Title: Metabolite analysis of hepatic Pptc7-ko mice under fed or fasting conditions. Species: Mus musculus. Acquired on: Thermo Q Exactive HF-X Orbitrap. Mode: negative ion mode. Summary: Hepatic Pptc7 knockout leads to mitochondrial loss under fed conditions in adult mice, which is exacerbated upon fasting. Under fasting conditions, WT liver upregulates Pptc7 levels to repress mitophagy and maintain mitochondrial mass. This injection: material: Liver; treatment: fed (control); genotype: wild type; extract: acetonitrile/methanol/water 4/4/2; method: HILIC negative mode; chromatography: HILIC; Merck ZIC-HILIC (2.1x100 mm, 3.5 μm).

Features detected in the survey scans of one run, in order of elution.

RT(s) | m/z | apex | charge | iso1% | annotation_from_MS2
697 | 372.857 | 5.7e6 | 1 | 18 |
697 | 234.913 | 6.6e7 | - | - |
697 | 175.946 | 9.2e6 | - | - |
697 | 235.913 | 6.3e6 | - | - |
698 | 96.959 | 8.7e6 | - | - |
700 | 242.080 | 9.4e7 | 1 | 7 | C7H17NO6P-
700 | 316.116 | 9.3e7 | 1 | 11 | C8H20NO6P [M+CH3COO]-
700 | 354.072 | 3.3e7 | 1 | 8 |
700 | 432.049 | 1.1e7 | 1 | 12 |
700 | 196.894 | 6.3e6 | - | - |
700 | 88.987 | 6.3e6 | - | - |
700 | 191.019 | 5.2e7 | 1 | 7 | Citric acid, C6H8O7 [M-H]-
700 | 84.950 | 6.7e6 | - | - |
701 | 194.905 | 2.1e7 | - | - |
701 | 82.953 | 1.9e7 | - | - |
701 | 189.051 | 6.2e6 | 1 | 7 |
703 | 235.953 | 1.7e7 | - | - |
703 | 370.868 | 7.4e6 | 1 | 25 |
703 | 208.934 | 7.0e6 | - | - |
704 | 313.931 | 1.2e7 | - | - |
704 | 292.891 | 1.0e7 | - | - |
705 | 259.022 | 2.2e7 | 1 | 6 |
705 | 310.902 | 1.2e7 | - | - |
705 | 146.965 | 1.9e7 | - | - |
708 | 333.028 | 9.1e6 | 2 | 23 |
708 | 174.953 | 5.9e6 | - | - |
709 | 305.068 | 7.8e7 | 2 | 24 |
709 | 306.066 | 6.1e6 | 2 | 29 |
710 | 324.046 | 3.5e7 | 2 | 26 |
710 | 611.145 | 3.1e7 | 1 | 26 |
710 | 649.101 | 2.4e7 | 1 | 24 |
710 | 343.024 | 2.6e7 | 2 | 24 |
710 | 687.056 | 9.8e6 | 1 | 27 |
710 | 335.037 | 7.1e6 | 2 | 26 |
710 | 725.012 | 6.0e6 | 1 | 29 |
711 | 154.061 | 1.5e7 | 1 | 7 | C6H9N3O2 [M-H]-
714 | 157.116 | 6.7e6 | 1 | 4 |
714 | 156.862 | 1.1e7 | 1 | 4 |
715 | 352.945 | 4.4e7 | 1 | 8 |
715 | 254.968 | 3.0e7 | - | - |
715 | 450.922 | 2.4e7 | 1 | 11 |
715 | 548.899 | 7.8e6 | 1 | 14 |
715 | 159.964 | 6.8e6 | - | - |
715 | 142.974 | 6.6e6 | - | - |
716 | 156.990 | 6.5e8 | 1 | 4 |
717 | 434.948 | 6.3e6 | - | - |
721 | 336.971 | 9.2e6 | 1 | 9 |
724 | 238.993 | 1.4e7 | 1 | 7 |
727 | 320.997 | 1.7e7 | 1 | 9 |
728 | 403.000 | 1.2e7 | 1 | 12 |
728 | 141.016 | 8.7e8 | 1 | 4 |
728 | 223.019 | 8.7e7 | 1 | 7 |
728 | 305.023 | 5.8e7 | 1 | 9 |
728 | 387.026 | 3.2e7 | 1 | 11 |
728 | 469.029 | 1.2e7 | 1 | 13 |
728 | 143.990 | 8.7e6 | - | - |
728 | 127.000 | 7.7e6 | 1 | 4 |
728 | 485.003 | 5.7e6 | - | - |
729 | 124.001 | 8.1e6 | 1 | 4 |
730 | 140.907 | 1.1e7 | - | - |
734 | 146.965 | 5.6e7 | - | - |
771 | 140.011 | 1.6e7 | - | - |
853 | 242.080 | 3.7e7 | 1 | 8 | C7H17NO6P-
853 | 168.042 | 2.7e7 | 1 | 4 | C4H11NO4P-
853 | 313.931 | 2.5e7 | - | - |
853 | 235.953 | 2.3e7 | - | - |
902 | 154.947 | 2.9e7 | - | - |
906 | 372.865 | 9.0e6 | - | - |
966 | 174.954 | 1.4e7 | - | - |
974 | 208.934 | 1.2e7 | - | - |
1017 | 293.891 | 1.0e7 | - | - |
1018 | 172.957 | 1.9e8 | - | - |
1018 | 173.957 | 2.0e7 | - | - |
1027 | 292.891 | 5.3e7 | - | - |
1027 | 370.869 | 4.9e7 | 1 | 26 |
1027 | 391.908 | 1.1e7 | - | - |
1027 | 312.898 | 9.2e6 | - | - |
1027 | 294.888 | 7.0e6 | - | - |
1027 | 550.769 | 6.3e6 | 1 | 46 |
1027 | 412.824 | 5.8e6 | 1 | 31 |
1027 | 311.901 | 1.4e7 | - | - |
1028 | 232.924 | 1.3e8 | - | - |
1028 | 310.902 | 6.6e7 | - | - |
1028 | 233.924 | 2.0e7 | 1 | 12 |
1028 | 292.946 | 1.9e7 | - | - |
1028 | 430.835 | 1.6e7 | 1 | 32 |
1028 | 234.921 | 1.4e7 | - | - |
1028 | 508.812 | 1.1e7 | 1 | 36 |
1028 | 286.912 | 6.8e6 | - | - |
1035 | 145.097 | 3.2e7 | 1 | 6 |
1036 | 131.082 | 6.6e6 | - | - |
1092 | 156.000 | 1.1e7 | - | - |
1098 | 155.001 | 2.0e8 | - | - |
1098 | 232.979 | 3.3e7 | - | - |
1111 | 156.998 | 7.9e6 | - | - |
1192 | 94.980 | 3.3e7 | - | - |
1326 | 172.957 | 7.1e7 | - | - |
1326 | 233.924 | 5.8e7 | 1 | 12 |
1326 | 154.946 | 1.8e7 | - | - |
1327 | 232.924 | 3.7e8 | - | - |
1327 | 292.891 | 2.2e8 | - | - |
1327 | 370.868 | 9.0e7 | 1 | 23 |
1327 | 292.946 | 5.6e7 | - | - |
1327 | 234.921 | 4.0e7 | - | - |
1327 | 312.898 | 3.5e7 | - | - |
1327 | 294.888 | 3.0e7 | - | - |
1327 | 430.835 | 1.8e7 | 1 | 33 |
1327 | 352.858 | 9.6e6 | 1 | 26 |
1327 | 274.880 | 8.1e6 | - | - |
1327 | 173.957 | 7.7e6 | 1 | 14 |
1327 | 412.824 | 7.4e6 | 1 | 32 |
1327 | 508.812 | 7.2e6 | 1 | 35 |
1327 | 572.805 | 6.2e6 | 1 | 41 |
1327 | 116.927 | 5.9e6 | - | - |
1327 | 310.902 | 2.4e8 | - | - |
1327 | 311.901 | 4.8e7 | - | - |
1327 | 293.891 | 4.5e7 | - | - |
1327 | 434.861 | 1.6e7 | 1 | 28 |
1328 | 293.945 | 7.9e6 | - | - |
1335 | 112.985 | 6.3e6 | - | - |
1337 | 256.236 | 6.4e6 | - | - |
1338 | 255.233 | 3.7e7 | - | - |
1340 | 283.264 | 2.1e7 | - | - |
1340 | 82.953 | 1.2e7 | - | - |
1365 | 116.928 | 7.0e6 | - | - |
1375 | 146.965 | 7.3e7 | - | - |
1380 | 314.928 | 1.2e7 | - | - |
1380 | 143.990 | 9.1e6 | 1 | 3 |
1380 | 374.894 | 7.7e6 | 1 | 22 |
